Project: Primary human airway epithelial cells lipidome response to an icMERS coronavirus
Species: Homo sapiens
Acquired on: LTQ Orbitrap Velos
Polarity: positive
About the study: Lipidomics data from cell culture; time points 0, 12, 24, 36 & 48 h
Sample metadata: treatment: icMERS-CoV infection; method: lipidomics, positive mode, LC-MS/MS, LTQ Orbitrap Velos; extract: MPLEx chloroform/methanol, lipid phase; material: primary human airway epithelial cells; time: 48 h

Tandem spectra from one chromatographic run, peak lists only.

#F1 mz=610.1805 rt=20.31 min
MAJOR:
355.0676
MODERATE:
400.9822, 299.0600, 285.0078, 281.0494, 239.0932, 221.0828, 149.0439
MINOR:
418.9926, 415.0339

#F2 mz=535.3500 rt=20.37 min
MAJOR:
517.3830, 475.2862, 415.2058, 295.0925
MODERATE:
518.3448, 499.4211, 479.2944, 477.3188, 476.3245, 397.2775

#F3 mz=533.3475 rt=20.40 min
MAJOR:
515.4526, 413.2681
MODERATE:
477.2838, 475.2499, 313.1929, 193.0983
MINOR:
516.5310, 437.3554, 411.3233, 293.0854

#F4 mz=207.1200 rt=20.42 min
MAJOR:
129.0479
MODERATE:
189.1536, 91.0163
MINOR:
203.1037, 179.1464, 161.1629, 151.1647, 149.1339, 137.1601, 123.1281

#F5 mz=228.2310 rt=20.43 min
MAJOR:
211.1438, 210.1978, 192.2478
MODERATE:
225.1092, 224.1161, 184.1582, 182.1708, 175.2216, 166.2179, 158.2056

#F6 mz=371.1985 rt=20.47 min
MAJOR:
355.0650, 315.1295
MODERATE:
353.2383, 301.1144
MINOR:
325.1669, 313.1295, 227.0843, 205.1687, 199.0487, 193.1563

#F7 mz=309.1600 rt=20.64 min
MAJOR:
291.2213, 231.1001
MODERATE:
251.2027, 217.0601, 205.0792
MINOR:
277.1521, 273.1795, 167.0880, 117.0648, 105.1081

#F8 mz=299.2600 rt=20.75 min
MAJOR:
281.2603
MODERATE:
282.2537, 268.2718, 263.2136, 221.1534, 220.1601
MINOR:
264.2307, 257.1218, 243.0829, 199.0987

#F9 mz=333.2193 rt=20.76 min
MAJOR:
315.2789, 213.1349, 117.0593
MODERATE:
255.1865, 139.0726
MINOR:
286.2404, 273.2921, 249.2911, 211.1625, 207.2302

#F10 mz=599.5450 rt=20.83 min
MAJOR:
487.4999, 460.4766
MODERATE:
486.5162
MINOR:
582.5867, 581.4300, 541.3749, 488.4070, 461.4265, 348.3131, 140.1277

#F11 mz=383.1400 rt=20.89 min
MAJOR:
365.3454
MINOR:
366.2828, 364.4038, 337.3157, 327.2314, 309.2465, 273.2391, 271.2943, 261.0250, 255.2374

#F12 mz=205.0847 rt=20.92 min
MAJOR:
149.0926
MODERATE:
202.2223, 201.0665, 200.1870, 199.1708, 187.2068, 177.1808, 175.1702, 145.0541, 135.1302

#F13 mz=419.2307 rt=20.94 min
MAJOR:
401.3568, 363.2055
MODERATE:
383.4247
MINOR:
402.3296, 373.3327, 361.3266, 359.2708, 297.1706, 275.1265, 221.1084

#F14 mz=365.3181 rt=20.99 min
MAJOR:
347.2649, 309.2125, 255.1641, 253.1523, 241.1662, 227.1194, 213.1017, 203.1350
MODERATE:
281.1618, 201.0902

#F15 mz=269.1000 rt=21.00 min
MAJOR:
251.1839, 233.1960
MODERATE:
237.1925, 169.1136
MINOR:
163.1731, 155.0340, 151.0527, 149.1106, 141.1526, 123.1416

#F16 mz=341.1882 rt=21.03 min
MAJOR:
181.0634
MODERATE:
323.1889, 223.1045, 161.0658, 147.0094
MINOR:
263.1150, 245.1176, 221.0875, 219.0542, 105.0283

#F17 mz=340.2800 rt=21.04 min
MAJOR:
322.2686, 312.3269
MODERATE:
323.2782, 298.3728, 284.2860, 181.1802
MINOR:
325.0959, 282.2513, 263.2218, 218.1938

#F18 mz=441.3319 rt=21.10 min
MAJOR:
423.2741
MODERATE:
424.2426, 395.2418, 385.2967, 381.2749, 363.2093, 337.1741, 321.2007, 315.1755
MINOR:
422.3936

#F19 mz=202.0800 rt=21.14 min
MAJOR:
184.1171, 141.1734
MODERATE:
185.1309, 160.0856, 159.0993, 142.1398
MINOR:
173.2067, 158.1028, 114.0980, 109.1241

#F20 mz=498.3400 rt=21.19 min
MAJOR:
184.0723, 104.1065
MODERATE:
498.3355, 480.3329, 186.0766, 185.0760, 105.1097
MINOR:
442.2142, 255.2302, 199.1316

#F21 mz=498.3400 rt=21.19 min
MAJOR:
480.4228, 479.4368
MODERATE:
185.0913, 184.0788
MINOR:
481.0502, 478.4269, 441.2892, 186.0681, 105.1368, 104.0943

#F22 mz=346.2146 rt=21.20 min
MAJOR:
311.1366, 207.0601
MODERATE:
328.2740, 233.0871, 208.0852
MINOR:
329.1317, 312.1057, 205.2204, 131.0901, 117.0358

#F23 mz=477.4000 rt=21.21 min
MAJOR:
419.3084
MODERATE:
459.4249, 421.2686, 420.2859
MINOR:
477.3980, 460.3453, 365.2319, 364.2604, 283.2731, 239.2061

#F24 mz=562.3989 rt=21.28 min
MAJOR:
544.4269, 503.2856
MODERATE:
545.3618, 543.6083, 530.3999, 527.3898, 504.3571, 502.4248, 442.3279, 202.1624

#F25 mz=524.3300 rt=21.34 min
MAJOR:
506.4612, 184.0115
MODERATE:
507.4990, 186.0274, 185.0161
MINOR:
505.7852, 504.4265, 454.1190, 339.3401, 125.0601

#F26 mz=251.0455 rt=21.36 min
MAJOR:
233.1441
MODERATE:
193.1331, 191.1617, 167.1255, 145.1360
MINOR:
209.2063, 207.1192, 205.2100, 155.1988, 105.0631

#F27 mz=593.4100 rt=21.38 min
MAJOR:
535.3966
MODERATE:
577.2643, 575.5054, 534.4120
MINOR:
576.6192, 574.8614, 557.4604, 537.2963, 509.4175, 473.3424

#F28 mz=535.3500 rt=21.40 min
MAJOR:
517.3701, 475.3373, 415.2820, 295.2454
MODERATE:
535.3459, 476.3022, 413.2704, 313.1629, 207.0614, 193.1592

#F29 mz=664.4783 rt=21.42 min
MAJOR:
606.4161
MODERATE:
647.5082, 646.6448, 608.4836
MINOR:
632.4087, 629.7402, 607.5151, 552.4231, 544.4675, 184.0719

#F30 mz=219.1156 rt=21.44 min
MAJOR:
201.1782, 191.1503, 163.2003, 149.0799, 141.1582, 135.0951, 91.1069
MODERATE:
177.1790, 173.2148, 159.1255

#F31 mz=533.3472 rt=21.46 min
MAJOR:
392.3450
MODERATE:
515.5372, 477.3991, 413.2832, 391.4149
MINOR:
456.1716, 393.3416, 323.2998, 313.2506, 193.1455

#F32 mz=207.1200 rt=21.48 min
MAJOR:
129.0691, 91.0538
MINOR:
179.0845, 178.0767

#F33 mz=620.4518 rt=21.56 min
MAJOR:
603.5018, 602.4526, 565.3848, 184.1136
MODERATE:
585.4801, 584.6011, 562.4769, 560.4857, 558.5165, 535.4277

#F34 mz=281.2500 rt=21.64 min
MAJOR:
263.2534
MODERATE:
281.2463, 245.1925, 225.1665, 207.1286, 161.1804
MINOR:
235.2511, 205.2374, 179.1481, 165.1969

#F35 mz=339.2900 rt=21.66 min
MAJOR:
321.2964
MODERATE:
293.3516, 265.2882, 247.2964, 219.1574, 135.1013
MINOR:
261.1998, 217.1514, 109.1379, 95.0702

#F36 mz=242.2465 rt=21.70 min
MAJOR:
225.1497, 224.1701
MODERATE:
207.2196, 200.1194, 197.0639, 196.2203, 189.2147, 183.1393, 182.1757
MINOR:
137.0872

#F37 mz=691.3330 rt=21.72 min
MAJOR:
184.0721
MODERATE:
691.3328, 105.0327
MINOR:
511.3468, 507.3516, 324.0511, 229.1884, 221.0952, 123.0787, 106.8975

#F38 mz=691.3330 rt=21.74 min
MAJOR:
673.4385
MODERATE:
674.5070, 672.6059, 633.4716, 631.4514, 555.3440, 221.1007, 183.9967
MINOR:
632.5191, 225.1360

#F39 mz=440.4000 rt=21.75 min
MAJOR:
422.3762, 387.3653
MODERATE:
369.3532
MINOR:
423.3058, 420.3983, 404.3265, 386.4598, 385.3700, 367.4357, 179.1507

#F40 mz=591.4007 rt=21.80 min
MAJOR:
533.4282
MODERATE:
574.5308, 573.4800
MINOR:
532.6344, 515.4250, 485.4311, 471.2924, 440.3950, 427.3532, 296.1254

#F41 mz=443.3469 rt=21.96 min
MAJOR:
425.3056
MODERATE:
426.3371, 397.3067, 387.2021, 365.2034, 339.1401, 323.1580, 321.1724
MINOR:
415.3431, 223.1704

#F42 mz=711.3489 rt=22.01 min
MAJOR:
711.3546, 653.2955, 597.2332, 369.1799
MODERATE:
573.4279, 333.1882, 321.1268, 313.1183, 184.0724
MINOR:
181.0255

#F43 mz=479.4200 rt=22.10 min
MAJOR:
462.3774, 461.4695, 339.3249
MODERATE:
419.3523
MINOR:
447.2957, 424.4802, 423.1785, 421.3270, 405.4134, 392.3167

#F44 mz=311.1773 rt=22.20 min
MAJOR:
293.3258, 233.1655, 207.1589
MODERATE:
275.3348, 205.1492, 191.2411, 181.1176, 151.1707, 135.0941, 109.1042

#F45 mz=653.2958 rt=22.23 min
MAJOR:
597.2684
MODERATE:
369.1667
MINOR:
636.4946, 635.4186, 597.9659, 595.5893, 541.2861, 533.3818, 367.2511, 313.1875

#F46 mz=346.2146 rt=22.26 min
MAJOR:
311.1551, 207.1104
MODERATE:
328.2579, 233.0982
MINOR:
329.2612, 283.3203, 268.2020, 267.1631, 206.1797, 131.0547

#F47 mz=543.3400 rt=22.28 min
MAJOR:
525.4875
MODERATE:
526.4532, 487.3500, 485.5081, 483.3906
MINOR:
509.7827, 507.4519, 472.3580, 423.4723, 369.3706

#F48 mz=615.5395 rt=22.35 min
MAJOR:
503.4632
MODERATE:
502.5465, 476.4502
MINOR:
598.5145, 597.4727, 504.3846, 477.4595, 460.4344, 364.2729, 140.0485

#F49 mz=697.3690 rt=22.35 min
MAJOR:
639.3167, 611.3220, 398.2555
MODERATE:
583.2545, 577.5169, 433.1505, 369.1796, 184.0718
MINOR:
599.4933, 282.2776

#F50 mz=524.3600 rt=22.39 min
MAJOR:
507.4926, 506.4850
MODERATE:
463.3134, 184.0766
MINOR:
508.3874, 505.5708, 504.4637, 464.3682, 186.1278, 185.0616

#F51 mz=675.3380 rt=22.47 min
MAJOR:
184.0722
MODERATE:
619.2136, 563.1514, 105.0329
MINOR:
562.1606, 507.0886, 389.1430, 333.0806, 282.2774, 185.0758

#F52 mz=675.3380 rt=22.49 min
MAJOR:
619.2474
MODERATE:
657.4655, 463.1726, 351.2544, 221.1436, 184.0070
MINOR:
658.3532, 656.8521, 562.9934, 225.0463

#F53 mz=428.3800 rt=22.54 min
MAJOR:
411.2722, 410.3494, 341.0878, 318.9346, 285.1747
MODERATE:
372.2607, 369.2916, 324.2076, 308.2698, 270.3297

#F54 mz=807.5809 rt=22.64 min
MAJOR:
790.7433, 789.6641, 720.6382, 508.4100
MODERATE:
771.6884, 748.8612, 747.5687, 622.6725, 301.1663, 300.2254

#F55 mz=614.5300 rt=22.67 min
MAJOR:
502.4500
MODERATE:
503.4537, 475.4232, 460.4399
MINOR:
599.4919, 597.5240, 596.5071, 501.5723, 476.4437, 140.0652

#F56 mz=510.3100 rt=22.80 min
MAJOR:
369.2880, 184.0722
MODERATE:
368.2851, 367.2817, 104.1064
MINOR:
492.3419, 384.2248, 338.3043, 258.1088, 255.2295

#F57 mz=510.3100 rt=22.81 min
MAJOR:
369.3415
MODERATE:
492.4007, 368.3389, 367.3181
MINOR:
493.4503, 465.4214, 184.0312

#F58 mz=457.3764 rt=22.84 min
MAJOR:
439.3066
MODERATE:
440.3081, 401.2927, 397.4314, 383.2703, 337.2485, 335.1759
MINOR:
399.4290, 379.2404, 233.1375

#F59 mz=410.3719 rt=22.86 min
MAJOR:
392.3030, 374.2751, 352.3337
MODERATE:
393.2969, 391.3354, 369.1633, 350.3639
MINOR:
375.3670, 365.3085, 353.3779

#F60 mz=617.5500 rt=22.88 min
MAJOR:
505.4932, 504.5279
MODERATE:
581.4713, 503.6144, 478.4841, 477.5793
MINOR:
600.3859, 599.4554, 476.5711, 462.5093

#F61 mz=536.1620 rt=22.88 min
MAJOR:
415.0337, 299.0597, 281.0493, 149.0438
MODERATE:
359.0261, 344.9741, 223.0619, 221.0827, 167.0543
MINOR:
341.0155

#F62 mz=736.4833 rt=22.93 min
MAJOR:
719.5353, 718.4946
MODERATE:
701.7194, 700.5837, 678.3384, 676.6029, 673.5629, 651.5142, 551.6440, 184.0825

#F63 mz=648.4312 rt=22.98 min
MAJOR:
184.0340
MODERATE:
631.5676, 630.5342, 550.5706
MINOR:
613.5070, 612.4537, 590.4790, 588.5289, 536.5272, 507.5121

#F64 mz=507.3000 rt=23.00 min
MAJOR:
366.3056
MODERATE:
133.0850
MINOR:
488.9475, 365.3028, 283.1732, 184.0726, 177.1110, 117.0690, 111.1165, 97.1007

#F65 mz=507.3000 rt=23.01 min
MAJOR:
366.3140
MODERATE:
489.3647, 365.3288, 357.2735, 313.2444, 283.1431
MINOR:
463.4200, 419.3949, 177.1171, 132.9735

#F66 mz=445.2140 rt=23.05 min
MAJOR:
429.0676, 325.1704, 307.1296
MODERATE:
427.2641, 327.1277
MINOR:
429.9432, 367.1818, 341.0366, 323.2204, 251.1194

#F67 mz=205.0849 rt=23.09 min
MAJOR:
149.1229
MODERATE:
202.1655, 201.1696, 163.1491, 135.0273
MINOR:
199.1151, 162.1608, 161.0914, 128.1414, 119.0664

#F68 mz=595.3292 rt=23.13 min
MAJOR:
578.2949, 577.3683, 537.2975, 457.3498
MODERATE:
586.6025, 551.4453, 535.4355, 519.5186, 511.3567, 510.3317

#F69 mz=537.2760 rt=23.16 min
MAJOR:
521.2139, 400.2227
MODERATE:
520.3671, 505.1473, 418.2412, 399.2576, 297.1402, 296.1503, 295.1696, 193.0681

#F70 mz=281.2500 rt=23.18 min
MAJOR:
263.2267, 235.2350
MODERATE:
264.2288, 245.2026, 207.1841
MINOR:
197.1807, 183.1165, 169.1075, 165.1591, 151.0991

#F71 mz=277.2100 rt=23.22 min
MAJOR:
259.1930, 203.1400
MODERATE:
165.0994, 149.0608, 135.0562, 111.1179
MINOR:
161.1619, 151.0884, 146.1495, 137.0777

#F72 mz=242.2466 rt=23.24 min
MAJOR:
225.2302, 224.2585, 200.1823, 182.2142
MODERATE:
183.1862, 168.2017
MINOR:
240.2156, 169.1765, 142.9780, 100.1122

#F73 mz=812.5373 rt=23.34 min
MAJOR:
725.6503, 714.6896, 627.6238, 605.6042, 207.9484
MINOR:
794.6047, 645.7097, 454.2882, 208.7567, 184.0131

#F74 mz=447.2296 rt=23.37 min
MAJOR:
429.2463, 327.1534, 309.1725, 253.1046
MODERATE:
431.1043, 353.1797, 325.1694, 235.1679, 231.0898, 193.0476

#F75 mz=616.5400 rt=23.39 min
MAJOR:
503.5371
MODERATE:
504.4942, 502.5716, 477.4858, 476.5108
MINOR:
600.6287, 475.5276, 461.5248, 460.5210, 140.1358

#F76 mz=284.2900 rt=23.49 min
MAJOR:
266.2619, 254.2857
MODERATE:
267.1929, 256.2605, 248.2712, 224.2285, 109.1418
MINOR:
249.2134, 240.1724, 111.1073

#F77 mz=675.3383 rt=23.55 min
MAJOR:
657.5540
MODERATE:
658.6086
MINOR:
617.4735, 616.5762, 615.5768, 590.5216, 351.2357, 265.2049, 221.1117, 184.0946

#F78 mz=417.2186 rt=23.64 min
MAJOR:
399.2610, 354.3984, 223.0924, 207.1091
MODERATE:
321.1964, 311.1768, 297.1613, 295.1338, 233.1365, 117.0526

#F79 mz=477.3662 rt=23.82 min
MAJOR:
460.3393, 459.3787, 364.2758
MODERATE:
441.3973, 434.3022, 421.2315, 419.4244, 365.3057, 341.1662
MINOR:
445.3602

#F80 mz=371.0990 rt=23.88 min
MAJOR:
355.1073
MODERATE:
353.2681
MINOR:
355.9298, 354.3071, 352.3628, 335.2298, 315.2534, 267.2061, 259.1874, 249.2750

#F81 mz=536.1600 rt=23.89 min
MAJOR:
415.0341, 299.0600, 281.0495, 149.0440
MODERATE:
359.0261, 344.9742, 184.0724, 167.0545, 104.1066
MINOR:
221.0831

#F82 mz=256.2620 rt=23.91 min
MAJOR:
256.2620
MODERATE:
256.1108
MINOR:
256.3047, 256.2185, 256.1950, 256.1427, 256.0230, 255.2867, 255.2304, 255.1360

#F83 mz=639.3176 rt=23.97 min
MAJOR:
611.4319
MODERATE:
583.3738, 369.2305
MINOR:
621.4171, 612.2981, 581.4669, 527.3243, 519.4051, 433.2195, 387.3236

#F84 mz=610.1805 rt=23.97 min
MAJOR:
355.0677, 299.0600, 285.0080, 221.0829, 149.0440
MODERATE:
418.9925, 400.9827, 344.9743, 281.0496, 239.0934

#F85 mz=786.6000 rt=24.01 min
MAJOR:
184.0940
MODERATE:
750.6433, 601.6027
MINOR:
769.5184, 768.6498, 728.7129, 727.9408, 522.4376, 504.4863, 302.2783

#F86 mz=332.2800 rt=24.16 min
MAJOR:
314.2605
MODERATE:
315.2756, 74.0945
MINOR:
297.2455, 290.2019, 286.3517, 276.3378, 274.2276, 258.1881, 241.2982

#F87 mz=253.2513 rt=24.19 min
MAJOR:
235.1734
MODERATE:
217.2259, 207.1484, 111.0812, 109.1286, 97.1004, 95.1019, 83.1131, 81.0790, 71.0822

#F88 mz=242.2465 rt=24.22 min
MAJOR:
225.1475, 224.2126, 200.2282, 186.1903, 185.0105
MODERATE:
206.2099, 182.1829, 171.1987
MINOR:
196.0662, 181.2065

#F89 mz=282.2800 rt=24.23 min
MAJOR:
264.2375, 252.2403
MODERATE:
265.2808, 246.1801, 184.1173
MINOR:
247.2350, 236.2164, 183.1447, 135.1499, 97.1334

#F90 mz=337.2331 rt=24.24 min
MAJOR:
319.2614
MODERATE:
320.3213, 301.3179, 259.1010, 233.1071
MINOR:
281.1952, 277.2867, 263.2014, 253.1405, 123.0293

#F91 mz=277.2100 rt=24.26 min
MAJOR:
259.2229, 175.1238
MODERATE:
165.1217, 163.1350, 151.0932, 146.1662, 111.1394
MINOR:
149.0978, 135.0565, 132.1356

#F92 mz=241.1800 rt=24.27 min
MAJOR:
223.1100, 185.1663
MODERATE:
182.1831, 181.2246
MINOR:
213.1050, 199.1120, 195.1161, 183.0933, 167.0731, 149.1080

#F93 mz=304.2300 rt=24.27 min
MAJOR:
304.2335
MODERATE:
202.1295, 201.1262
MINOR:
286.3001, 286.2238, 220.1403, 219.1363, 177.0902, 174.0982, 173.0949

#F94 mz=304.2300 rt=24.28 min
MAJOR:
286.2774, 202.0836, 201.1049
MODERATE:
285.2742
MINOR:
287.0769, 276.2513, 268.3273, 220.2028, 219.1693, 174.0269

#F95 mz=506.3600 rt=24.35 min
MAJOR:
488.3503, 365.3173
MODERATE:
489.4137, 240.1186
MINOR:
474.4355, 446.4226, 445.3266, 184.0804, 181.0024, 104.1010

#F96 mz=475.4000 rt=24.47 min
MAJOR:
363.3217
MODERATE:
460.5107, 457.3017, 419.2870, 403.4098, 321.3109
MINOR:
458.3496, 439.3308, 364.2718, 209.1984

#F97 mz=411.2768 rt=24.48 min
MAJOR:
393.3325, 369.2845, 333.2014
MODERATE:
394.3380, 392.3555, 375.4352, 355.4014, 351.3767, 307.1894, 289.2578

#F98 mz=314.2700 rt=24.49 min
MAJOR:
296.2861
MINOR:
297.2094, 265.2576, 212.2663, 194.1795, 193.2487, 163.0951, 155.1827, 149.1569, 95.1049

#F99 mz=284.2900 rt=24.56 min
MAJOR:
266.2873
MODERATE:
267.2740, 254.2689, 249.2305, 240.2950, 224.2226
MINOR:
265.2225, 242.2350, 225.2580, 200.0885

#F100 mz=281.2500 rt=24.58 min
MAJOR:
263.1975, 183.1630
MODERATE:
264.1785, 245.2435, 235.2319, 207.0650
MINOR:
165.2003, 137.0527, 123.0857, 109.1151

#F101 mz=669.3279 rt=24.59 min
MAJOR:
639.3660
MODERATE:
613.3333, 583.3628
MINOR:
651.5032, 640.0051, 611.4926, 610.5177, 433.2133, 387.2408, 369.1949

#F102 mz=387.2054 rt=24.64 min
MAJOR:
370.2838, 369.3328, 331.2178
MODERATE:
368.4076, 309.2819, 267.3316
MINOR:
351.3501, 346.3643, 327.2103, 265.2828

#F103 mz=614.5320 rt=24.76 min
MAJOR:
502.4876
MODERATE:
503.4529, 475.4676, 460.4894
MINOR:
597.5469, 596.5198, 501.5436, 415.3036, 357.1093, 140.1675

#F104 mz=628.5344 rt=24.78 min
MAJOR:
583.5131
MODERATE:
628.5355, 460.4089
MINOR:
610.4611, 598.5374, 508.2743, 486.4234, 140.1425, 133.0850, 124.1112

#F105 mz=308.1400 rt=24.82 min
MAJOR:
290.3248
MODERATE:
266.2506, 248.2865, 243.8501, 209.2368, 177.1826, 154.1895
MINOR:
279.9243, 230.2113, 110.0938

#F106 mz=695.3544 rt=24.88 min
MAJOR:
677.4916, 639.4437, 637.3831, 597.5438
MODERATE:
686.3864, 678.4725, 619.4641, 594.5173, 369.1928, 184.1625

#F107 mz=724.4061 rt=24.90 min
MAJOR:
706.5396, 690.5802, 626.6263, 625.6180
MODERATE:
707.5759, 681.5818, 675.5144, 666.6062, 665.5878, 637.4378

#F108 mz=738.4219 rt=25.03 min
MAJOR:
738.4315, 720.5232
MODERATE:
721.5586, 637.4304
MINOR:
706.6725, 703.5511, 695.6326, 680.7019, 640.5956, 553.6614

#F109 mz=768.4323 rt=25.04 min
MAJOR:
751.7362, 750.7740, 725.6708, 709.6971, 627.6408
MODERATE:
733.6298, 710.6169, 708.5906, 670.6359, 467.3581

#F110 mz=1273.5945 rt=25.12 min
MAJOR:
637.3755, 581.2996
MODERATE:
525.2113
MINOR:
638.3000, 469.1856

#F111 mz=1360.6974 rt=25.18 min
MAJOR:
1342.8926, 1332.6077, 1298.0043, 1291.3054, 1274.8044, 1273.8815, 1123.9187, 724.6621
MODERATE:
1344.1577, 1283.8264

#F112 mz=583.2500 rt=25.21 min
MAJOR:
583.2463, 527.1838, 526.1812, 394.0875, 393.0841, 338.0254, 337.0220
MODERATE:
470.1187, 395.0897, 339.0266

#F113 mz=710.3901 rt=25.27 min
MAJOR:
637.3734
MODERATE:
692.5492, 525.5574
MINOR:
693.5510, 691.6158, 654.3440, 653.1787, 651.3622, 638.4907, 622.5068

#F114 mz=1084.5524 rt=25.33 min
MAJOR:
1067.4839, 1066.3428, 1042.5992, 1038.6112, 952.4948, 913.0265, 786.4774, 781.8226, 728.4553, 448.4904

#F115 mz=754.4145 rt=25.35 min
MAJOR:
736.5712, 695.6305
MODERATE:
737.6083, 710.5122, 694.5115, 659.5267, 639.6486, 571.5995, 390.4025, 364.3002

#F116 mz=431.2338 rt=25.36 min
MAJOR:
413.3195, 311.2236
MODERATE:
343.0886, 320.9661, 309.2548, 233.1220, 223.1526, 207.1543, 205.1301, 193.1275

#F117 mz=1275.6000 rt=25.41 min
MAJOR:
639.3755, 638.3760, 637.4137, 582.2975
MODERATE:
583.3610, 581.3566, 527.3322, 526.2438, 525.2769
MINOR:
469.1660

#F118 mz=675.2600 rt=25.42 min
MAJOR:
658.5749, 657.5126
MODERATE:
656.5057, 639.5427, 615.4930, 534.5601, 524.2659, 335.2567, 184.0457
MINOR:
617.6451
